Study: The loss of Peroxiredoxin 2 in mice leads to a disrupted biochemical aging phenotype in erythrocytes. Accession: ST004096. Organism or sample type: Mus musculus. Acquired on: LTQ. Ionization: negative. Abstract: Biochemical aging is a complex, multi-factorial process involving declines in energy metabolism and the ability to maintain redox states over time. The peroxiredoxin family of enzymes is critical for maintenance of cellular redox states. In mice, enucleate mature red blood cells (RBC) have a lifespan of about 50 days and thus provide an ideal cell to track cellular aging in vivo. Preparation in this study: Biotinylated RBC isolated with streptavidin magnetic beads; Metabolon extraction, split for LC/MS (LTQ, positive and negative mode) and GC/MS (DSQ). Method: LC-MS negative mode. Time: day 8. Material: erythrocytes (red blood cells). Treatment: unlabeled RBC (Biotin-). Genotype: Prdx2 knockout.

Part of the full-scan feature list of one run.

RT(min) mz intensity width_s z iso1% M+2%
0.55 530.8 3.9e4 2 1 7 -
0.55 364.9 1.4e4 2 1 20 8
0.56 265.0 4.0e5 3 1 4 -
0.56 132.1 9.9e4 3 - - -
0.56 339.0 3.0e4 3 - - -
0.57 191.0 4.2e4 3 - - -
0.57 450.8 1.9e4 2 - - -
0.58 185.0 1.1e5 3 1 6 5
0.58 167.1 2.0e4 2 - - -
0.60 362.8 3.6e4 2 1 15 -
0.60 283.0 2.9e4 2 - - -
0.60 169.0 2.5e4 4 - - -
0.60 259.1 2.4e4 3 1 14 19
0.60 380.8 1.7e4 2 - - -
0.60 460.6 1.4e4 2 - - -
0.61 195.0 4.4e5 3 - - -
0.61 292.9 2.2e5 3 - - -
0.61 390.6 1.9e5 2 - - -
0.61 488.5 1.2e5 2 - - -
0.61 143.0 7.2e4 5 1 10 -
0.61 586.4 5.1e4 2 - - -
0.61 171.1 4.8e4 3 - - -
0.61 115.1 4.0e4 3 - - -
0.61 117.1 2.8e4 3 1 12 -
0.61 269.0 1.9e4 3 1 9 -
0.61 366.8 1.7e4 3 - - -
0.61 454.7 1.7e4 2 - - -
0.61 684.3 1.4e4 2 1 4 -
0.62 130.1 1.9e4 3 - - -
0.62 229.1 1.5e4 3 - - -
0.62 506.1 2.8e4 2 1 14 -
0.62 603.6 2.2e4 2 1 11 -
0.62 252.6 1.6e4 2 - - -
0.63 146.1 7.5e4 3 - - -
0.63 341.7 1.4e4 2 - - -
0.64 611.1 8.0e4 2 - - -
0.64 132.1 5.6e4 3 - - -
0.64 244.1 3.4e4 3 - - -
0.64 230.1 3.0e4 2 - - -
0.64 207.0 2.1e4 3 - - -
0.64 147.1 1.7e4 4 - - -
0.64 133.1 3.4e5 4 - - -
0.64 99.2 2.3e5 3 1 4 -
0.64 159.0 2.3e4 5 - - -
0.64 708.6 2.2e4 3 1 52 -
0.65 195.8 8.6e4 2 1 17 -
0.65 193.8 7.5e4 2 - - -
0.65 181.9 5.0e4 2 - - -
0.65 197.9 4.2e4 2 - - -
0.65 515.5 4.1e4 2 - - -
0.65 464.4 3.9e4 2 - - -
0.65 517.2 3.3e4 2 - - -
0.65 141.0 3.2e4 2 - - -
0.65 184.0 1.8e4 3 - - -
0.65 356.5 1.4e4 2 - - -
0.66 462.3 6.8e4 2 - - -
0.66 460.4 4.5e4 3 1 22 -
0.66 168.1 2.7e4 3 - - -
0.66 463.8 2.4e4 3 - - -
0.66 301.4 1.7e4 2 - - -
0.66 200.0 1.4e4 3 - - -
0.67 201.0 4.1e4 2 - - -
0.67 198.9 3.5e4 2 - - -
0.67 155.0 2.9e4 2 - - -
0.67 216.9 2.4e4 2 - - -
0.67 519.3 1.6e4 4 - - -
0.67 119.1 1.5e5 2 - - -
0.67 202.9 7.3e4 2 1 18 22
0.67 212.9 4.7e4 4 - - -
0.67 193.0 3.4e4 3 - - -
0.67 396.6 3.3e4 2 - - -
0.67 394.7 3.2e4 3 - - -
0.67 467.9 3.1e4 3 - - -
0.67 177.0 2.9e4 2 - - -
0.67 234.7 2.6e4 3 - - -
0.67 352.6 2.4e4 5 - - -
0.67 109.1 2.3e4 2 - - -
0.67 410.5 2.1e4 2 - - -
0.67 111.0 2.1e4 2 - - -
0.67 514.7 1.9e4 5 - - -
0.67 350.1 1.8e4 4 - - -
0.67 395.8 1.8e4 2 - - -
0.67 602.7 1.8e4 5 - - -
0.67 682.7 1.5e4 3 - - -
0.67 392.8 1.4e4 2 - - -
0.67 318.0 1.4e4 3 - - -
0.68 305.2 2.2e5 1 - - -
0.68 125.1 1.6e5 2 1 7 -
0.68 350.6 7.2e4 3 1 16 -
0.68 218.9 5.6e4 2 1 19 -
0.68 127.1 4.9e4 2 - - -
0.68 418.6 4.5e4 2 - - -
0.68 129.1 4.2e4 5 - - -
0.68 434.5 3.8e4 3 1 26 -
0.68 334.7 3.8e4 2 - - -
0.68 456.8 3.7e4 4 - - -
0.68 633.2 3.6e4 1 - - -
0.68 440.7 3.5e4 2 1 41 -
0.68 500.3 3.5e4 3 - - -
0.68 252.6 3.5e4 1 - - -
0.68 670.9 3.4e4 3 1 36 -
0.68 528.2 3.3e4 2 - - -
0.68 505.9 3.3e4 3 - - -
0.68 458.7 3.3e4 3 - - -
0.68 382.2 3.2e4 3 - - -
0.68 137.0 3.2e4 2 - - -
0.68 428.3 2.9e4 3 - - -
0.68 400.7 2.8e4 2 - - -
0.68 404.7 2.8e4 2 1 36 -
0.68 554.7 2.7e4 5 - - -
0.68 498.4 2.6e4 2 - - -
0.68 566.2 2.5e4 3 - - -
0.68 508.6 2.5e4 2 - - -
0.68 445.7 2.5e4 3 1 43 -
0.68 476.8 2.4e4 2 - - -
0.68 622.7 2.4e4 2 - - -
0.68 595.5 2.4e4 3 - - -
0.68 612.2 2.4e4 2 - - -
0.68 424.6 2.3e4 2 - - -
0.68 571.9 2.3e4 4 - - -
0.68 562.5 2.3e4 3 - - -
0.68 240.8 2.3e4 1 - - -
0.68 613.0 2.2e4 3 - - -
0.68 551.6 2.1e4 3 - - -
0.68 558.3 2.1e4 3 - - -
0.68 429.9 2.1e4 2 - - -
0.68 646.7 2.1e4 3 - - -
0.68 288.8 2.0e4 3 - - -
0.68 630.4 2.0e4 2 - - -
0.68 547.9 2.0e4 1 - - -
0.68 588.1 2.0e4 3 - - -
0.68 452.7 2.0e4 5 - - -
0.68 509.8 2.0e4 4 - - -
0.68 486.5 2.0e4 3 - - -
0.68 272.9 2.0e4 6 - - -
0.68 606.4 1.9e4 4 - - -
0.68 621.2 1.9e4 5 - - -
0.68 502.8 1.9e4 3 - - -
0.68 542.9 1.9e4 5 - - -
0.68 221.0 1.9e4 3 - - -
0.68 693.4 1.9e4 3 - - -
0.68 414.7 1.8e4 3 - - -
0.68 730.8 1.8e4 3 1 55 -
0.68 459.8 1.8e4 3 - - -
0.68 650.3 1.8e4 3 - - -
0.68 346.7 1.8e4 3 - - -
0.68 652.3 1.8e4 4 - - -
0.68 568.5 1.8e4 3 - - -
0.68 478.4 1.7e4 3 - - -
0.68 545.7 1.7e4 4 - - -
0.68 603.5 1.7e4 3 - - -
0.68 320.7 1.7e4 3 - - -
0.68 637.5 1.7e4 2 - - -
0.68 688.3 1.6e4 3 - - -
0.68 638.6 1.6e4 2 - - -
0.68 436.6 1.6e4 3 - - -
0.68 678.1 1.6e4 3 - - -
0.68 570.7 1.6e4 5 - - -
0.68 549.7 1.6e4 5 - - -
0.68 529.6 1.6e4 3 - - -
0.68 586.3 1.6e4 3 - - -
0.68 614.1 1.5e4 2 - - -
0.68 362.7 1.5e4 3 - - -
0.68 778.0 1.5e4 3 - - -
0.68 530.7 1.5e4 7 - - -
0.68 702.0 1.5e4 3 - - -
0.68 407.0 1.5e4 6 - - -
0.68 615.1 1.4e4 3 - - -
0.68 590.6 1.4e4 2 - - -
0.68 431.9 1.4e4 5 - - -
0.69 145.1 5.2e5 5 - - -
0.69 161.0 2.8e5 5 1 5 13
0.69 244.8 2.2e5 3 - - -
0.69 228.8 2.1e5 4 - - -
0.69 344.6 9.0e4 2 - - -
0.69 366.6 7.0e4 2 - - -
0.69 266.8 6.5e4 3 - - -
0.69 450.5 6.3e4 2 1 27 -
0.69 260.8 6.2e4 4 1 18 -
0.69 250.8 6.2e4 3 - - -
0.69 388.7 5.1e4 2 1 23 -
0.69 466.2 5.0e4 3 - - -
0.69 472.6 4.0e4 3 - - -
0.69 434.7 3.8e4 6 1 26 -
0.69 246.9 3.3e4 3 - - -
0.69 382.6 3.3e4 3 - - -
0.69 312.7 3.3e4 4 - - -
0.69 488.0 3.2e4 3 - - -
0.69 534.4 3.2e4 3 - - -
0.69 634.2 3.2e4 3 - - -
0.69 635.3 3.1e4 3 1 53 -
0.69 356.7 3.0e4 3 - - -
0.69 492.6 3.0e4 3 - - -
0.69 461.6 3.0e4 2 - - -
0.69 533.7 3.0e4 2 - - -
0.69 632.5 2.9e4 3 - - -
0.69 468.8 2.7e4 5 - - -
0.69 490.5 2.6e4 3 - - -
0.69 504.4 2.6e4 2 - - -
0.69 574.8 2.6e4 4 - - -
0.69 282.8 2.5e4 4 - - -
0.69 617.8 2.5e4 3 - - -
0.69 578.0 2.5e4 4 - - -
0.69 517.7 2.5e4 5 - - -
0.69 642.1 2.4e4 4 - - -
0.69 608.2 2.4e4 2 - - -
0.69 496.5 2.4e4 2 - - -
0.69 532.5 2.4e4 3 - - -
0.69 408.7 2.4e4 2 - - -
0.69 565.7 2.3e4 3 - - -
0.69 459.5 2.3e4 4 1 37 -
0.69 538.5 2.3e4 3 - - -
0.69 416.9 2.3e4 3 - - -
0.69 448.8 2.2e4 4 - - -
0.69 655.2 2.1e4 3 - - -
0.69 444.6 2.1e4 4 - - -
0.69 511.7 2.1e4 2 - - -
0.69 428.7 2.1e4 6 - - -
0.69 433.8 2.0e4 3 - - -
0.69 507.6 2.0e4 4 - - -
0.69 587.1 2.0e4 3 - - -
0.69 526.6 2.0e4 2 - - -
0.69 651.4 2.0e4 3 - - -
0.69 360.6 1.9e4 3 - - -
0.69 501.7 1.9e4 3 - - -
0.69 437.8 1.8e4 5 - - -
0.69 481.5 1.8e4 3 - - -
0.69 623.3 1.8e4 4 - - -
0.69 487.2 1.7e4 3 - - -
0.69 559.5 1.7e4 2 - - -
0.69 631.5 1.7e4 3 - - -
0.69 540.7 1.7e4 5 - - -
0.69 711.2 1.7e4 3 - - -
0.69 607.4 1.6e4 3 - - -
0.69 474.9 1.6e4 4 - - -
0.69 521.8 1.6e4 3 - - -
0.69 519.7 1.6e4 5 - - -
0.69 600.7 1.6e4 3 - - -
0.69 423.7 1.6e4 3 - - -
0.69 575.8 1.6e4 5 - - -
0.69 471.6 1.6e4 4 - - -
0.69 384.6 1.6e4 3 - - -
0.69 548.7 1.5e4 3 - - -
0.69 552.7 1.5e4 3 - - -
0.69 439.7 1.4e4 3 - - -
0.69 443.7 1.4e4 3 - - -
0.69 340.7 1.4e4 3 - - -
0.69 520.6 1.4e4 3 - - -
0.69 179.1 1.7e5 2 1 7 7
0.69 135.1 1.6e5 6 - - -
0.69 173.0 9.4e4 3 - - -
0.69 328.6 6.7e4 4 1 22 18
0.69 189.0 4.4e4 4 - - -
0.69 122.2 4.1e4 10 - - -
0.69 256.8 3.4e4 2 - - -
0.69 455.9 2.6e4 4 - - -
0.69 454.7 2.3e4 4 - - -
0.69 518.2 2.1e4 5 - - -
0.69 469.2 2.0e4 3 - - -
0.69 567.5 1.9e4 5 - - -
0.69 366.0 1.8e4 4 - - -
0.69 573.7 1.7e4 5 - - -
0.69 709.8 1.7e4 2 - - -
0.69 493.7 1.7e4 4 - - -
0.69 490.1 1.7e4 3 - - -
0.69 538.7 1.7e4 4 - - -
0.69 448.1 1.7e4 3 - - -
0.69 707.8 1.6e4 5 - - -
0.69 721.8 1.6e4 3 - - -
0.69 503.5 1.6e4 5 - - -
0.69 498.9 1.6e4 3 - - -
0.69 700.8 1.5e4 3 - - -
0.69 582.8 1.5e4 4 - - -
0.69 648.1 1.5e4 3 - - -
0.69 646.1 1.5e4 5 - - -
0.69 691.5 1.4e4 2 - - -
0.69 677.4 1.4e4 3 - - -
0.69 697.1 1.4e4 4 - - -
0.70 212.6 4.9e4 2 - - -
0.70 426.1 3.1e4 3 1 42 -
0.70 222.2 3.0e4 3 - - -
0.70 475.8 2.5e4 3 - - -
0.70 537.4 2.5e4 4 - - -
0.70 702.6 2.2e4 3 - - -
0.70 513.7 2.2e4 5 - - -
0.70 660.7 2.1e4 3 - - -
0.70 224.1 2.1e4 3 - - -
0.70 820.7 1.8e4 3 - - -
0.70 546.0 1.8e4 4 - - -
0.70 368.8 1.7e4 4 - - -
0.70 577.4 1.7e4 3 - - -
0.70 649.8 1.7e4 4 - - -
0.70 596.0 1.7e4 3 - - -
0.70 544.8 1.7e4 4 - - -
0.70 669.9 1.7e4 3 - - -
0.70 627.8 1.6e4 4 - - -
0.70 604.6 1.5e4 3 - - -
0.70 926.5 1.4e4 3 - - -
0.71 186.1 1.1e6 3 1 8 4
0.71 185.3 2.3e5 3 - - -
0.71 270.0 1.7e5 3 1 9 -
0.71 232.1 1.1e5 3 1 12 -
0.71 373.0 9.2e4 3 1 25 -
0.71 291.9 6.2e4 3 1 14 -
0.71 353.9 4.8e4 3 - - -
0.71 229.9 4.1e4 3 - - -
0.71 269.0 3.8e4 4 - - -
0.71 372.0 3.5e4 3 - - -
0.71 469.7 3.3e4 5 1 43 -
0.71 184.3 3.2e4 3 - - -
0.71 252.0 3.1e4 3 1 27 -
0.71 124.2 3.1e4 6 - - -
0.71 432.9 2.9e4 4 - - -
0.71 285.0 2.8e4 4 - - -
0.71 594.7 2.6e4 5 - - -
0.71 553.6 2.6e4 3 - - -
0.71 556.3 2.4e4 5 1 50 -
0.71 410.0 2.3e4 4 - - -
0.71 579.0 2.2e4 3 - - -
0.71 412.9 2.1e4 3 - - -
0.71 684.5 2.0e4 3 - - -
0.71 331.9 1.9e4 3 - - -
0.71 597.1 1.8e4 4 1 48 -
0.71 697.6 1.8e4 4 - - -
0.71 824.3 1.7e4 3 - - -
0.71 398.0 1.7e4 4 - - -
0.71 452.2 1.7e4 2 - - -
0.71 394.0 1.6e4 6 - - -
0.71 413.9 1.6e4 5 - - -
0.71 619.9 1.5e4 4 1 61 -
0.71 600.2 1.4e4 4 - - -
0.71 312.1 1.4e4 4 - - -
0.71 539.6 1.4e4 4 - - -
0.71 638.1 1.4e4 3 - - -
0.72 285.9 1.1e5 3 1 18 21
0.72 276.1 7.3e4 3 1 20 -
0.72 369.8 5.8e4 3 1 21 -
0.72 411.0 4.6e4 3 - - -
0.72 268.0 4.3e4 3 - - -
0.72 231.1 3.1e4 3 - - -
0.72 298.0 2.7e4 3 1 33 -
0.72 391.8 2.7e4 4 - - -
0.72 385.7 2.6e4 3 - - -
0.72 313.8 2.5e4 3 - - -
0.72 491.8 2.4e4 5 - - -
0.72 183.2 2.4e4 3 - - -
0.72 375.6 2.0e4 3 - - -
0.72 559.8 2.0e4 2 - - -
0.72 589.0 2.0e4 2 - - -
0.72 497.5 1.8e4 3 - - -
0.72 407.8 1.7e4 4 - - -
0.72 540.4 1.7e4 4 - - -
0.72 275.3 1.7e4 3 - - -
0.72 515.9 1.7e4 3 - - -
0.72 536.6 1.6e4 4 - - -
0.72 653.4 1.5e4 3 - - -
0.72 500.7 1.5e4 2 - - -
0.72 167.1 1.5e4 5 - - -
0.72 617.1 1.5e4 4 1 57 -
0.72 839.8 1.4e4 4 1 79 -
0.72 150.9 6.6e5 4 1 6 -
0.72 453.6 3.7e4 4 - - -
0.72 352.9 1.9e4 3 - - -
0.72 762.1 1.6e4 3 - - -
0.72 516.8 1.5e4 3 - - -
0.72 659.7 1.4e4 3 - - -
0.72 572.9 1.4e4 5 - - -
0.73 107.0 1.6e5 49 - - -
0.73 494.8 2.4e4 6 - - -
0.73 429.4 1.8e4 2 - - -
0.73 323.9 1.5e4 5 - - -
0.73 174.2 1.4e4 3 - - -
0.73 680.9 1.4e4 3 1 53 -
0.74 106.5 3.6e4 8 - - -
0.74 128.2 2.6e4 3 - - -
0.74 149.0 2.4e4 8 - - -
0.75 105.2 1.9e4 39 - - -
0.77 328.1 5.2e4 3 - - -
0.77 355.1 3.3e4 3 1 22 -
0.77 130.2 1.7e4 3 - - -
0.77 154.1 1.6e4 3 - - -
0.77 306.1 7.8e5 3 1 13 6
0.77 344.1 4.2e4 3 1 22 -
0.77 354.3 2.3e4 1 - - -
0.77 152.8 2.2e4 3 - - -
0.78 207.8 7.0e4 3 1 11 6
0.78 409.1 5.1e4 2 - - -
0.78 225.8 4.1e4 3 - - -
0.78 114.2 1.4e4 2 - - -
0.80 346.1 6.5e4 3 1 18 -
0.83 228.0 7.9e4 3 1 18 10
0.84 113.1 2.1e4 3 - - -
0.90 150.4 1.8e4 5 - - -
0.95 263.8 5.8e4 3 1 12 2
1.11 151.1 3.6e5 2 1 7 5
1.11 302.8 1.4e4 4 1 11 13
1.22 455.0 3.1e4 2 1 22 12
1.22 229.8 1.8e4 2 - - -
1.23 168.0 7.8e4 2 1 12 -
1.32 661.8 1.1e5 1 1 27 4
